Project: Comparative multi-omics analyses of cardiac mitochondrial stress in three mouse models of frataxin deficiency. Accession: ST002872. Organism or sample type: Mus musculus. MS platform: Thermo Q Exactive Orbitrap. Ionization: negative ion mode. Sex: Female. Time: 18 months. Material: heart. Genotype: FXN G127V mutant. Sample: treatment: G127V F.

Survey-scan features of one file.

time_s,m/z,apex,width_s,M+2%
619,127.034,3.9e4,30,-
619,316.034,3.4e4,6,-
619,76.012,2.9e4,20,-
619,536.998,2.5e4,4,-
619,175.025,2.3e4,11,-
619,204.030,2.1e4,8,-
619,145.041,1.9e4,10,-
619,190.051,1.9e4,26,-
621,394.102,6.1e4,8,-
621,128.046,4.1e4,21,-
621,154.026,4.0e4,5,-
621,106.981,3.6e4,5,-
621,164.000,2.5e4,9,-
621,115.023,2.0e4,6,-
621,171.030,1.9e4,16,-
622,279.053,6.8e4,6,-
622,138.031,5.2e4,15,-
622,129.030,3.8e4,127,-
622,121.039,3.3e4,10,-
622,205.072,2.9e4,9,-
622,113.989,2.8e4,135,-
622,177.032,2.6e4,132,-
622,260.044,2.3e4,8,-
623,124.197,7.3e4,9,-
623,266.019,6.8e4,17,-
623,128.010,2.8e4,8,-
624,281.996,1.2e5,21,-
624,877.094,4.0e4,6,-
624,134.025,3.9e4,131,-
624,161.024,3.7e4,135,-
625,149.024,6.8e4,28,-
625,999.609,6.5e4,9,-
625,135.945,4.2e4,6,-
625,331.012,2.1e4,11,-
627,131.071,5.4e4,139,-
627,139.004,5.4e4,261,-
627,503.043,4.5e4,8,-
627,83.234,2.7e4,12,-
628,937.102,1.1e5,13,-
628,874.594,1.0e5,15,-
628,178.014,6.1e4,24,-
628,253.022,5.4e4,8,-
628,812.088,5.3e4,17,-
628,346.990,5.0e4,17,-
628,113.026,1.5e4,10,-
629,166.051,6.7e4,504,-
630,875.593,1.0e5,9,-
630,128.007,8.4e4,14,-
630,94.972,7.9e4,427,-
630,81.953,6.4e4,7,-
630,93.973,2.7e4,15,-
630,97.125,1.6e4,13,-
631,812.585,9.2e4,18,-
631,248.921,2.7e4,12,-
632,249.126,5.8e4,13,-
632,152.046,4.9e4,377,-
634,154.014,8.8e4,84,-
634,123.672,8.4e4,17,-
634,101.072,6.6e4,9,-
634,124.343,6.5e4,8,-
634,253.013,5.7e4,12,-
634,115.015,4.7e4,226,-
634,112.023,3.9e4,62,-
634,117.021,2.5e4,5,-
635,507.089,1.0e5,12,-
635,291.131,9.2e4,13,-
635,159.030,4.4e4,5,-
635,118.041,4.1e4,21,-
635,116.935,3.8e4,16,-
635,151.061,3.7e4,12,-
635,97.041,1.7e4,9,-
636,214.048,1.2e5,15,-
636,145.017,9.2e4,11,-
636,114.936,7.6e4,16,-
636,227.065,7.2e4,19,-
636,256.050,6.5e4,28,-
636,123.967,5.7e4,6,-
636,415.103,5.6e4,12,-
636,433.114,4.5e4,5,-
636,112.014,3.9e4,7,-
636,109.006,3.0e4,10,-
637,292.059,8.3e4,18,-
637,173.082,5.6e4,60,-
637,138.031,5.1e4,5,-
637,116.929,3.3e4,28,-
637,107.025,2.9e4,17,-
637,113.989,2.3e4,7,-
638,98.036,4.7e4,48,-
638,134.025,4.5e4,422,-
638,303.051,3.4e4,8,-
638,117.075,2.8e4,10,-
638,111.045,2.6e4,6,-
640,771.060,5.1e4,6,-
640,896.075,4.2e4,6,-
640,101.036,3.5e4,15,-
640,156.991,3.4e4,12,-
640,572.079,3.2e4,12,-
640,172.061,2.9e4,36,-
640,185.118,2.8e4,7,-
640,316.034,2.0e4,6,-
